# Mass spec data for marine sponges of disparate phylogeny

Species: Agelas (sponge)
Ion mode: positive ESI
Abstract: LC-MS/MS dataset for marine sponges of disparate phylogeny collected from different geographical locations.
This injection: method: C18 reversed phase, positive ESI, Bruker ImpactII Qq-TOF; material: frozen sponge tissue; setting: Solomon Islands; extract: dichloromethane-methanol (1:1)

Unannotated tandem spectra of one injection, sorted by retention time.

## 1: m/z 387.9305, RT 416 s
strong (>30%): 251.848 249.850 253.846
medium (5-30%): 227.104 148.087 223.853 303.168 260.162 277.188 256.130 189.113 231.135 201.113 122.071 252.851
weak (<5%): 221.855 273.157 229.119

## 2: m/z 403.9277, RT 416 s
strong (>30%): 251.848 249.850 253.846
medium (5-30%): 257.115 242.091 223.853 138.066 271.142 274.142 252.851 254.116 286.141 268.875
weak (<5%): 242.114 227.104 262.995 155.093 330.890 225.852 401.957

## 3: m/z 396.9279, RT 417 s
strong (>30%): 251.848 249.850 253.846
medium (5-30%): 257.115 215.093 223.853 268.874 245.115 274.142 252.851 291.167 221.855 137.082 225.852
weak (<5%): 189.114 122.071 129.061 203.093 270.872

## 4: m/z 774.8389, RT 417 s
strong (>30%): 239.104 273.157 256.131 242.104 774.839 227.104 509.971 772.840 507.973
medium (5-30%): 122.071 523.998 244.131 506.972 148.087 230.104 240.107 277.189 508.972 225.077 274.160 200.082 521.999 257.133 511.969 199.098 525.997 504.973 494.973 149.083 243.107 260.162 216.088 259.130 241.119 510.974 228.107

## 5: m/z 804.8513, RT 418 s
strong (>30%): 271.142 804.851 257.115 303.168 254.115 227.104 802.852
medium (5-30%): 286.141 239.105 521.981 256.131 272.144 554.010 305.184 138.066 274.142 155.092 242.102 258.117 244.130 556.011 523.982 504.956 304.170 524.981 230.105 552.012 255.116 519.984 255.101
weak (<5%): 237.089 536.983 403.937 522.985 226.095 297.121

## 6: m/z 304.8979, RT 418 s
strong (>30%): 251.848 249.850 120.056
medium (5-30%): 252.001 253.846 209.979 137.082 253.998 223.853 211.976 221.855 131.060 173.082 154.007 172.074 225.868 196.842 144.952 238.993 194.966 155.006 252.851
weak (<5%): 95.060 93.045 96.056 97.064 240.992 146.951

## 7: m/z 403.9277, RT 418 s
strong (>30%): 251.848 253.846 249.850
medium (5-30%): 257.115 242.092 138.066 223.853 254.115 271.142 274.141 330.891 137.058 262.995
weak (<5%): 252.850 242.114 401.957 286.142 221.855 227.104 268.875

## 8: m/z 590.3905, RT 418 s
strong (>30%): 251.848 249.850 253.846 217.120 590.390
medium (5-30%): 456.456 241.119 268.874 234.146 451.460 450.459 137.082 457.457 455.457 136.051 192.106 153.078 588.392 179.093 229.119 175.098 138.067 452.459 198.105 122.072 448.947 484.987 239.104 456.959 258.146 280.874 266.876 412.907 215.103 403.920 582.882

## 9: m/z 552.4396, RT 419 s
strong (>30%): 251.848 173.937 171.939 148.087 408.500 409.500 249.850 253.846 189.101 201.088 136.051 138.066 153.077
medium (5-30%): 552.441 202.091 542.435 410.500 543.434 550.438 403.917 409.002 283.080 160.087 407.502 410.000 284.079 544.434 543.936 541.435 268.875 260.162 542.937 229.120 231.135 121.040 401.918

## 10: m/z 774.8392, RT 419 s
strong (>30%): 239.104 273.157 256.130 774.838 242.104 227.104 509.971 772.840 507.973
medium (5-30%): 122.071 244.131 523.998 506.972 148.087 230.104 277.188 508.972 240.107 274.160 521.999 200.082 225.077 257.133 199.098 525.997 511.970 504.972 494.972 216.088 149.083 228.107 218.140 260.162 243.106 524.998 241.119

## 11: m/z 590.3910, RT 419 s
strong (>30%): 251.848 253.846 249.850 217.120 590.391
medium (5-30%): 241.119 456.457 451.459 136.051 268.874 457.456 455.458 234.146 450.458 192.106 137.083 138.066 153.077 588.391 179.094 452.458 122.072 412.907 175.097 239.103 449.455 229.120 403.919 448.949 457.956 215.104 280.874 198.106 270.872 458.458 456.958

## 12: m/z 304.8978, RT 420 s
strong (>30%): 251.848 249.850
medium (5-30%): 120.056 252.001 253.846 209.979 137.082 253.998 223.853 211.977 221.855 131.060 225.868 172.074 154.006 173.082 144.952 194.966 196.842 238.993 155.006 146.950
weak (<5%): 97.064 252.851 96.056 240.991 93.045 95.061
